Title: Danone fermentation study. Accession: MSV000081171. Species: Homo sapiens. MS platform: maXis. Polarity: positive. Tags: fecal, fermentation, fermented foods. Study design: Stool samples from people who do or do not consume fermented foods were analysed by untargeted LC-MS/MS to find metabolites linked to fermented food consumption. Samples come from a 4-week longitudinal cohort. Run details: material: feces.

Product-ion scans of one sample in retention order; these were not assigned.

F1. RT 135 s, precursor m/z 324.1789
88.0766; 9
113.0765; 13
125.1018; 7
136.0812; 9
137.0575; 16
138.0611; 7
139.0894; 9
147.1248; 18
167.0553; 7
176.1179; 8
183.1100; 11
195.1079; 8
204.0963; 8
221.1470; 7
259.0235; 9
264.1961; 7
265.0909; 9
288.9531; 9
296.0176; 7
303.0623; 7
309.1094; 7
324.1831; 100

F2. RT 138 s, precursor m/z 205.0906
107.0876; 6
110.9970; 7
116.9644; 7
118.0619; 6
121.0266; 14
126.0423; 20
139.0752; 6
144.0223; 11
149.0164; 7
149.0959; 7
154.9453; 7
160.0251; 8
161.0649; 17
163.0271; 7
163.0697; 9
178.0691; 7
181.0030; 10
183.0772; 11
185.1244; 9
187.0619; 18
194.0249; 8
205.0907; 100

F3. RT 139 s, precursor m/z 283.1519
95.0827; 25
105.0336; 20
121.0294; 27
133.0909; 35
139.0353; 18
139.0766; 30
151.0359; 21
152.1078; 19
153.9956; 20
160.0748; 26
163.0716; 37
190.0522; 19
212.0161; 22
222.1096; 23
226.0850; 24
231.1017; 31
243.1392; 23
244.9210; 27
247.0607; 23
265.1421; 100
275.0805; 23
281.0957; 18

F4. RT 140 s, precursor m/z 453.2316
86.8861; 7
133.1046; 8
149.0547; 8
163.0733; 9
208.0269; 10
211.0693; 8
212.0188; 8
223.2288; 9
231.0614; 8
234.0673; 10
247.1274; 15
248.0815; 8
281.0691; 10
310.1359; 10
311.0769; 17
328.1195; 9
359.6693; 11
424.1565; 8
435.2181; 91
445.2112; 9
451.1544; 10
453.2351; 100

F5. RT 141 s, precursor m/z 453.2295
123.0839; 10
149.0604; 9
156.0069; 6
180.0810; 6
215.0402; 7
255.0363; 7
265.0966; 7
277.9112; 8
283.0369; 7
313.0548; 6
339.1434; 6
341.2394; 8
348.1082; 11
361.1070; 13
371.0015; 6
387.1064; 6
415.1380; 9
416.0094; 7
432.0624; 7
435.2188; 27
451.2166; 17
453.2323; 100

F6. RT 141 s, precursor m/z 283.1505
77.0363; 6
80.0608; 5
95.0824; 6
105.0314; 11
113.0969; 9
133.0858; 7
157.0841; 5
163.0853; 6
179.0046; 5
185.9696; 9
186.0874; 6
193.1122; 6
197.9959; 4
208.1203; 7
222.0809; 5
223.1267; 5
224.0904; 8
239.1076; 6
263.2376; 6
266.0762; 5
267.0349; 5
283.1483; 100

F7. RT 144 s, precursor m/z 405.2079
90.0587; 8
131.0830; 10
181.0828; 7
183.0528; 8
194.1530; 11
210.0766; 7
230.1304; 7
237.0300; 8
240.1469; 8
279.0078; 12
297.1383; 9
315.1125; 7
331.1205; 8
332.0932; 9
335.1042; 9
343.2007; 7
347.1673; 20
370.1414; 9
392.8381; 7
395.7165; 12
403.2772; 10
405.2058; 100

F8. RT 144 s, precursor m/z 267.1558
81.0681; 4
95.0494; 4
125.0627; 5
157.0539; 4
161.0651; 4
163.0296; 3
183.0733; 4
191.1095; 3
196.0810; 5
203.1071; 4
209.1185; 6
221.0342; 5
223.1301; 3
231.7759; 4
237.0997; 5
238.0786; 3
239.0423; 4
243.0866; 5
249.1165; 6
249.1556; 3
252.0667; 4
267.1543; 100

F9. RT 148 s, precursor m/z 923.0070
245.9346; 8
247.9326; 18
250.9108; 9
299.9287; 5
319.9332; 9
321.9293; 17
339.9422; 7
431.9501; 5
433.9387; 8
451.9528; 5
453.9484; 12
454.9378; 4
543.9551; 7
545.9592; 7
565.9604; 25
657.9728; 4
675.9848; 6
677.9747; 51
678.9730; 6
789.9874; 61
790.9911; 11
923.0130; 100

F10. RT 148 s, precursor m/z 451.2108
129.0599; 7
143.1095; 7
165.0553; 9
166.0915; 9
167.0775; 14
189.0031; 9
231.0503; 13
233.0653; 8
239.1269; 14
261.1346; 7
265.1375; 8
269.0721; 7
287.0744; 10
298.1125; 7
319.1730; 9
360.1256; 7
361.1255; 8
371.0838; 8
374.1343; 9
404.1096; 9
405.0780; 9
451.2163; 100

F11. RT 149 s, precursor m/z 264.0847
84.9586; 30
105.0338; 39
109.0020; 46
115.0077; 31
134.1068; 38
171.9703; 30
191.0714; 36
193.1402; 43
197.0158; 30
202.0431; 34
204.0762; 30
207.0982; 100
207.1989; 39
221.0219; 35
231.0519; 75
235.0763; 32
235.1142; 66
240.0446; 38
249.0743; 34
250.0902; 64
251.1464; 34
262.1143; 48

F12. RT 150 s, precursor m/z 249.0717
86.0971; 4
97.0807; 3
105.0338; 7
118.0458; 4
120.9817; 4
156.0968; 3
159.0832; 3
161.1006; 3
167.1082; 3
197.0149; 5
198.0134; 3
203.1261; 3
213.1143; 5
215.0206; 3
226.9862; 3
231.1677; 5
232.0868; 4
232.1299; 3
233.1182; 4
241.8204; 4
242.0912; 4
249.0739; 100

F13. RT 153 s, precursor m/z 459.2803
87.0452; 9
89.0597; 77
105.0378; 7
133.0869; 100
149.0615; 7
165.0176; 6
167.0815; 6
175.0969; 7
177.1100; 61
191.0674; 6
221.1416; 19
239.0889; 7
239.1467; 7
241.1375; 6
265.0018; 6
265.1637; 7
293.2047; 6
374.1052; 6
399.0042; 7
430.2093; 8
457.2483; 7
459.2741; 50

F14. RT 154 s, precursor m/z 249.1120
105.0322; 9
107.0497; 5
129.0715; 10
141.0693; 5
145.0622; 5
156.0571; 5
158.0684; 5
159.0826; 11
160.0520; 6
161.0933; 10
176.9135; 5
178.0645; 9
185.1201; 5
187.0734; 12
188.0639; 6
189.0592; 8
198.0125; 8
204.0758; 8
215.0203; 11
227.1036; 6
231.1019; 12
249.1091; 100

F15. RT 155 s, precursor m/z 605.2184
172.9490; 11
225.9916; 12
233.1609; 12
265.1375; 14
267.1519; 14
274.1443; 11
286.9737; 10
337.1108; 46
365.1359; 41
366.1390; 14
367.1084; 12
367.1339; 10
393.0207; 10
449.7948; 11
491.1306; 10
506.3080; 10
509.8687; 10
574.0898; 10
587.5236; 18
602.1861; 11
603.3113; 10
605.2273; 100

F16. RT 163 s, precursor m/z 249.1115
120.0901; 8
124.0864; 8
131.0842; 9
137.0974; 7
144.0944; 12
157.0641; 9
159.0809; 12
160.9929; 6
170.0698; 8
187.0805; 11
191.0206; 7
191.0777; 7
197.0136; 11
204.0834; 6
213.1024; 7
215.0176; 13
216.0228; 6
223.0202; 7
238.0415; 6
243.0243; 8
245.0754; 7
249.1097; 100

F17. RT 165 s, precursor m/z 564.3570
89.0597; 31
103.0455; 10
133.0832; 38
177.1021; 20
233.1587; 10
249.1106; 28
253.1457; 10
259.0163; 12
261.0595; 12
337.1095; 100
338.1158; 12
365.1336; 25
405.0365; 11
428.7496; 13
444.1473; 10
463.1487; 10
498.6773; 14
547.3370; 66
548.3391; 13
561.2288; 13
562.3152; 21
564.3644; 86

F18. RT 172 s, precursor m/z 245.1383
105.0326; 10
108.0925; 7
125.0978; 18
131.0890; 7
137.0596; 7
145.1429; 7
149.1301; 7
149.9757; 8
164.9962; 8
167.0926; 7
171.0984; 7
179.0757; 8
184.1234; 6
189.1083; 20
198.9813; 8
204.0388; 7
211.0289; 8
215.0228; 9
219.0744; 8
227.1278; 28
237.1050; 7
245.1400; 100

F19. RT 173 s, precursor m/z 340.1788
85.0306; 4
89.0605; 9
105.0330; 9
105.0747; 4
133.0802; 6
163.0738; 26
181.0502; 4
187.0262; 3
187.1534; 3
266.1941; 4
291.1910; 3
300.1244; 3
301.0661; 4
318.2343; 4
338.1094; 100
338.1729; 8
340.1791; 82

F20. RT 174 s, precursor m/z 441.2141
105.0324; 6
107.0490; 8
114.1008; 11
163.0733; 4
177.0949; 5
179.0009; 5
187.0370; 6
189.0684; 5
225.0938; 9
233.0818; 8
239.2466; 4
265.0905; 6
271.0751; 4
281.1498; 6
293.0775; 4
329.1503; 5
341.0825; 4
354.1212; 4
399.0740; 5
416.2034; 4
426.2175; 5
441.2144; 100

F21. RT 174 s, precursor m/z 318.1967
80.0532; 17
86.0977; 10
89.0586; 18
106.0359; 12
116.0790; 9
133.0904; 19
147.0438; 14
149.0603; 100
150.0638; 92
155.0963; 9
165.0618; 11
167.0329; 44
172.0716; 9
173.0749; 11
183.1060; 10
184.0526; 9
185.0467; 9
193.0892; 11
277.0589; 11
282.1075; 9
295.8839; 14
305.0834; 10

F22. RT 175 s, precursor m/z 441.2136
105.0711; 24
114.1029; 14
131.1287; 12
172.0337; 10
189.0382; 10
197.0103; 12
215.0439; 14
225.0584; 10
225.0943; 18
233.0783; 30
265.0419; 10
285.1226; 10
285.1552; 11
287.0768; 10
331.2029; 10
334.1030; 15
341.9425; 11
394.0093; 11
402.3178; 13
418.1981; 10
439.2665; 10
441.2168; 100

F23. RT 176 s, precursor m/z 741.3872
97.0645; 11
169.0844; 10
175.1114; 11
267.1287; 11
285.0048; 11
303.1357; 10
321.1313; 10
375.1836; 12
408.0886; 12
451.0894; 10
466.2492; 19
494.0247; 11
527.1512; 10
538.2061; 10
594.1588; 12
599.0408; 10
605.2220; 10
628.0803; 11
683.2720; 11
696.9286; 10
727.9340; 11
741.3932; 100

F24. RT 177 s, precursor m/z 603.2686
209.0487; 6
227.0595; 16
245.0694; 38
263.0788; 39
264.0843; 4
281.0907; 3
415.1647; 100
416.1677; 26
417.1668; 6
433.1699; 8

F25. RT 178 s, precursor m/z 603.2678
209.0491; 12
227.0569; 18
245.0697; 36
246.0679; 5
255.0660; 3
263.0793; 48
264.0856; 3
291.1217; 4
337.1085; 7
338.1099; 4
365.1281; 4
415.1642; 100
416.1661; 29
569.2244; 3

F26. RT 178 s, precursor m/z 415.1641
145.0658; 6
149.0567; 11
176.1118; 7
184.0338; 8
204.9924; 7
209.0488; 14
215.0880; 6
227.0573; 23
245.0708; 61
249.0592; 9
257.0772; 6
261.0464; 6
263.0821; 74
264.0764; 14
281.0977; 7
285.0311; 7
287.0799; 6
347.1426; 7
374.0632; 8
377.1783; 6
413.1704; 12
415.1655; 100

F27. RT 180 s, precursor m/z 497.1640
107.0515; 7
151.0489; 11
194.1315; 7
196.1090; 8
215.0942; 8
225.0027; 8
238.1284; 7
255.0614; 8
267.1575; 8
307.0824; 14
318.0651; 8
321.1726; 9
336.8668; 8
338.1061; 12
411.1427; 8
417.1345; 7
444.0915; 8
490.2223; 8
494.3592; 8
495.1474; 8
495.2286; 13
497.1660; 100

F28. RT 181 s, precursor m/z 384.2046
89.0556; 4
131.0689; 3
133.0866; 8
144.0751; 5
150.0629; 4
155.0960; 9
166.0895; 11
177.1126; 5
182.0938; 3
203.0433; 3
208.0821; 3
228.8642; 3
232.1240; 3
245.0718; 4
257.1229; 4
258.1377; 21
288.2067; 3
359.0174; 3
381.6897; 3
382.1494; 3
382.2139; 22
384.2030; 100

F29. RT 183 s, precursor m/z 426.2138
89.0576; 18
174.0858; 8
193.1069; 10
197.0145; 8
198.0865; 9
213.1262; 10
218.1048; 9
220.1727; 9
222.1138; 11
265.1426; 8
274.9539; 8
275.0544; 9
279.1408; 12
288.1927; 10
309.1328; 9
349.7577; 10
390.2053; 8
394.1860; 10
415.2203; 12
415.7242; 10
424.1701; 9
426.2169; 100

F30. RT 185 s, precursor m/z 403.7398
87.0425; 26
89.0594; 100
129.0301; 19
133.0841; 48
144.0748; 19
146.0287; 23
149.0603; 37
166.0925; 39
177.1144; 38
188.1084; 25
208.1303; 20
210.1143; 43
221.1378; 31
241.1366; 22
254.1509; 35
259.0905; 24
298.1697; 32
381.1966; 32
387.1286; 20
393.7168; 20
395.2265; 56
401.7227; 27

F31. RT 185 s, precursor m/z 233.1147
89.0610; 3
95.0500; 3
105.0375; 2
124.9929; 3
132.9842; 3
139.0435; 4
141.0005; 3
154.9888; 3
162.0944; 2
163.0274; 4
173.0641; 2
185.9627; 2
189.1188; 3
197.0106; 2
198.0160; 2
199.0100; 2
209.0743; 2
211.0750; 2
215.0289; 7
219.0190; 2
230.0380; 3
233.1169; 100

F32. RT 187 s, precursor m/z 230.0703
105.0336; 53
106.0362; 5
145.0166; 2
149.0594; 13
150.0631; 11
160.9900; 5
163.0272; 7
179.0013; 15
181.0376; 7
197.0117; 19
207.0524; 5
212.1004; 3
215.0231; 30
216.0239; 2
225.0639; 7
230.0704; 100

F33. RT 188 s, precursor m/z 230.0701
77.0382; 2
100.9911; 2
105.0334; 57
106.0374; 5
145.0188; 2
149.0592; 19
150.0635; 9
160.9903; 4
163.0273; 7
179.0010; 15
181.0379; 6
197.0111; 21
207.0537; 5
212.0990; 2
215.0226; 31
216.0255; 2
225.0638; 6
230.0704; 100

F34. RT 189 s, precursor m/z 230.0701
77.0391; 2
105.0334; 53
106.0363; 4
145.0192; 2
149.0592; 15
150.0634; 10
160.9904; 6
163.0275; 6
179.0028; 12
181.0370; 5
197.0120; 19
207.0542; 6
212.1002; 2
215.0228; 23
216.0264; 4
225.0637; 7
230.0701; 100

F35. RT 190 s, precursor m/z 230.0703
77.0383; 3
105.0337; 50
106.0370; 6
119.0018; 2
145.0160; 2
149.0601; 14
150.0613; 9
160.9910; 4
163.0271; 5
179.0024; 10
180.0006; 2
181.0385; 7
197.0118; 19
199.0179; 2
207.0515; 4
212.0977; 2
215.0223; 26
225.0643; 5
230.0709; 100

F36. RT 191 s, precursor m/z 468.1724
89.0599; 10
105.0349; 10
149.0562; 8
177.0575; 5
177.1144; 5
183.0734; 5
193.0479; 5
195.0701; 8
197.0126; 9
223.0746; 9
228.0684; 8
243.0865; 6
261.1067; 9
267.0532; 17
267.0886; 7
267.1216; 6
273.0714; 10
274.0723; 6
309.0627; 6
363.1304; 100
364.1325; 7
365.1324; 6

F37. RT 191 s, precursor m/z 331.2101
105.0371; 3
149.0591; 71
150.0645; 4
226.1079; 3
230.0670; 6
285.0647; 3
329.1916; 10
331.2091; 100

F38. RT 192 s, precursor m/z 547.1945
233.0781; 13
337.1049; 100
338.1064; 21
339.1116; 4

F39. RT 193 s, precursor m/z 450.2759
80.0542; 14
87.0465; 15
89.0578; 63
90.0635; 10
102.0682; 14
111.0473; 9
111.0736; 21
124.0795; 14
133.0880; 71
155.0985; 12
168.1064; 8
177.1119; 100
186.1204; 16
199.1208; 12
211.0950; 9
221.1416; 15
233.0762; 23
265.1658; 9
282.1303; 11
309.1889; 13
348.1229; 10
399.2627; 9

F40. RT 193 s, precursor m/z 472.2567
89.0614; 7
124.0802; 3
133.0842; 5
144.0780; 9
166.0821; 4
183.0326; 3
233.0768; 13
261.1071; 6
263.1230; 9
265.1411; 13
267.0559; 3
283.0164; 3
290.0678; 3
300.1333; 4
315.1503; 3
356.1106; 4
383.7191; 3
461.2314; 3
461.2711; 5
469.2519; 6
469.7516; 10
472.2556; 100

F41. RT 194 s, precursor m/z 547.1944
233.0755; 11
337.1040; 100
338.1086; 23
339.1113; 4

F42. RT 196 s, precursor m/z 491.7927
87.0450; 22
89.0592; 65
133.0836; 54
144.0770; 41
163.0278; 33
166.0915; 80
177.1116; 75
188.1034; 37
210.1201; 75
232.1331; 28
254.1424; 26
279.1609; 26
281.1793; 25
283.1548; 33
303.0266; 30
331.1706; 22
391.1516; 22
405.0860; 25
420.1591; 21
433.1015; 28
483.2731; 100
483.7809; 40

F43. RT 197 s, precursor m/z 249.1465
81.0345; 6
105.0329; 14
116.0748; 5
148.1253; 6
151.0159; 6
154.9476; 6
155.0939; 5
160.9931; 8
163.0069; 5
165.0349; 7
172.9451; 5
177.1314; 4
201.0445; 4
209.0638; 6
209.0774; 7
215.1052; 4
220.0894; 6
231.1357; 4
238.0418; 4
238.0869; 7
249.1441; 100

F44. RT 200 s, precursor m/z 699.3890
133.0450; 17
133.0880; 34
152.0641; 19
175.1559; 16
221.1290; 18
275.1518; 17
296.1508; 16
305.1464; 17
330.1126; 17
331.1616; 22
376.1888; 17
384.2170; 31
517.2767; 18
542.0819; 32
544.1389; 18
562.1129; 18
643.3376; 17
687.9086; 17
688.8957; 21
696.3716; 100
696.8799; 68
697.3771; 71

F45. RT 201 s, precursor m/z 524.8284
87.0426; 58
89.0604; 100
90.0616; 21
133.0850; 93
144.0780; 30
155.0986; 13
166.0894; 37
177.1106; 53
188.1018; 52
199.1205; 14
210.1182; 14
221.1378; 28
232.1270; 31
276.1546; 35
353.2161; 15
486.5764; 15
498.4955; 16
498.9906; 13
516.3147; 13
522.2945; 27
522.7830; 15
523.2952; 26

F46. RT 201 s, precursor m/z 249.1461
85.0264; 4
111.0793; 3
114.0506; 3
121.0994; 3
129.0540; 17
143.0091; 4
153.0467; 4
186.0499; 4
187.0381; 5
189.0851; 5
197.0088; 6
199.0496; 4
202.1082; 3
209.0329; 4
211.0608; 4
215.0249; 11
215.0481; 6
220.0889; 3
231.1881; 5
238.0444; 6
242.1210; 4
249.1437; 100

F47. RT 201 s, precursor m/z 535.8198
87.0454; 23
89.0591; 100
124.0793; 21
133.0867; 24
141.0686; 20
144.0740; 35
167.1058; 21
177.1136; 39
210.1171; 33
221.1175; 22
221.1430; 21
233.0774; 22
251.0775; 36
284.9622; 22
337.1086; 23
352.0348; 19
353.0816; 27
420.1633; 22
509.2101; 19
513.2671; 28
527.3091; 97
535.8176; 41

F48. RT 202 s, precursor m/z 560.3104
89.0602; 5
133.0853; 9
177.1136; 3
210.1143; 5
233.0742; 5
249.1587; 3
251.0937; 3
254.1385; 3
263.1491; 3
268.0173; 3
337.1071; 10
377.7224; 3
498.4953; 2
521.2751; 3
549.3182; 5
549.8163; 7
550.3146; 3
550.8251; 3
557.3023; 15
557.8181; 8
558.3372; 10
560.3111; 100

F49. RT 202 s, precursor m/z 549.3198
89.0596; 15
133.0849; 15
144.0778; 5
166.0906; 5
177.1111; 7
188.1043; 6
232.1258; 3
233.0770; 13
254.1422; 3
337.1042; 100
338.1072; 14
339.1084; 3

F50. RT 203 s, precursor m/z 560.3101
89.0585; 8
133.0859; 10
144.0790; 6
166.0909; 5
177.1138; 6
188.1042; 4
218.0979; 2
221.1395; 2
233.0803; 3
276.1545; 5
337.1022; 7
349.1937; 3
366.0267; 3
419.2305; 2
530.5995; 2
549.3217; 2
549.8218; 5
550.3168; 3
557.3025; 5
557.8307; 10
558.3427; 11
560.3116; 100

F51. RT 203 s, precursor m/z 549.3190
89.0604; 13
133.0845; 9
177.1129; 5
188.1024; 6
210.1179; 3
232.1303; 5
233.0782; 10
234.0800; 3
337.1052; 100
338.1075; 26
339.1101; 4
549.3186; 5

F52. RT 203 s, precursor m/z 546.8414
89.0600; 10
133.0841; 8
177.1119; 4
233.0787; 12
337.1053; 100
338.1082; 11

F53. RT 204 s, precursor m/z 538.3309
89.0599; 94
90.0635; 17
117.0927; 19
133.0869; 100
146.0938; 27
155.0989; 36
175.0976; 18
177.1118; 70
178.1102; 23
199.1267; 65
221.1379; 62
233.0828; 18
243.1535; 23
265.1621; 25
337.0977; 23
389.1801; 18
498.4886; 19
507.4958; 88
523.2735; 22
527.2939; 25
535.2369; 21
535.2861; 30

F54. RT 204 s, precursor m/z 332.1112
89.0626; 3
105.0324; 6
149.0602; 100
150.0394; 5
150.0638; 12
151.0720; 5
165.0533; 3
233.0795; 4
332.1093; 17

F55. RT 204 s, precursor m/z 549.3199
89.0598; 5
133.0849; 5
233.0793; 15
234.0777; 3
337.1037; 100
338.1082; 24
526.9954; 4

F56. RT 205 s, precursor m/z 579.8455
89.0595; 45
124.0779; 17
133.0854; 57
144.0777; 31
166.0918; 23
177.1098; 46
188.1006; 22
209.0796; 18
254.1388; 19
265.1618; 18
267.1672; 17
337.1065; 20
366.1432; 20
501.6861; 18
568.8518; 32
571.3335; 100
571.8301; 36
577.3239; 25
577.3734; 20
577.8784; 18
578.2912; 20
579.8459; 86

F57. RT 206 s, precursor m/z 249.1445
81.0687; 5
99.0456; 9
147.1190; 8
158.0973; 8
167.0668; 15
178.9989; 6
179.0928; 5
187.0612; 8
198.9182; 5
209.0732; 5
215.0146; 8
229.0932; 7
232.1301; 13
233.1821; 4
238.0980; 10
244.1187; 8
249.1462; 100

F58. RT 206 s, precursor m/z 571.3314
87.0464; 10
89.0575; 36
133.0850; 28
160.9923; 10
166.0870; 11
177.1109; 22
188.1047; 22
210.1157; 18
221.1392; 19
232.1320; 18
233.0794; 13
254.1443; 25
263.1467; 11
315.8020; 10
337.1053; 22
365.1329; 100
391.1784; 11
411.0902; 12
568.3041; 11
569.2403; 10
569.3613; 15
571.3375; 20

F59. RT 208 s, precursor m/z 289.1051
105.0311; 11
107.0686; 8
121.0647; 9
135.1134; 7
145.0575; 7
166.0851; 43
167.0911; 6
172.9850; 6
202.0169; 7
209.0604; 7
225.0269; 7
231.0453; 7
231.0708; 13
243.0821; 7
246.1174; 8
260.0614; 8
263.0374; 8
271.1463; 7
273.1415; 7
273.1807; 11
281.1136; 7
289.1078; 100

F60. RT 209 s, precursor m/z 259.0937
82.0664; 64
85.0279; 41
105.0434; 68
106.0352; 52
119.0180; 73
135.0832; 52
160.0987; 57
175.1090; 50
193.9668; 75
200.9084; 55
208.9952; 75
209.0416; 66
218.0790; 43
221.0067; 52
223.0724; 48
224.0067; 48
225.1485; 43
228.1018; 59
229.0780; 75
232.0097; 100
235.0781; 64
239.1850; 70

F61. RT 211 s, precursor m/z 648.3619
89.0603; 4
149.0587; 7
177.1112; 4
337.1039; 100
338.1087; 12
365.1099; 3
637.3839; 3
645.8318; 3
645.8757; 5
646.3796; 8
648.3637; 36

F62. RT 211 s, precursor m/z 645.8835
87.0459; 14
89.0595; 43
133.0850; 40
144.0795; 18
163.0807; 12
167.1202; 13
178.1152; 23
181.0495; 39
191.0717; 13
199.1284; 12
254.1465; 17
283.1690; 23
337.1016; 78
343.1147; 14
349.1541; 12
365.1402; 17
375.1903; 12
504.1291; 13
625.2770; 15
635.3964; 27
637.3615; 16
645.8907; 100

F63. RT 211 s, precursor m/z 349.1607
93.0687; 9
105.0299; 11
137.0975; 6
138.0285; 10
149.0558; 6
151.0949; 12
153.0641; 7
170.0971; 6
175.0286; 8
176.1125; 8
209.0624; 7
215.0562; 6
257.1110; 14
257.1344; 7
260.0764; 6
303.1374; 10
304.1477; 10
309.0822; 8
317.0912; 8
331.1811; 7
341.9178; 7
349.1607; 100
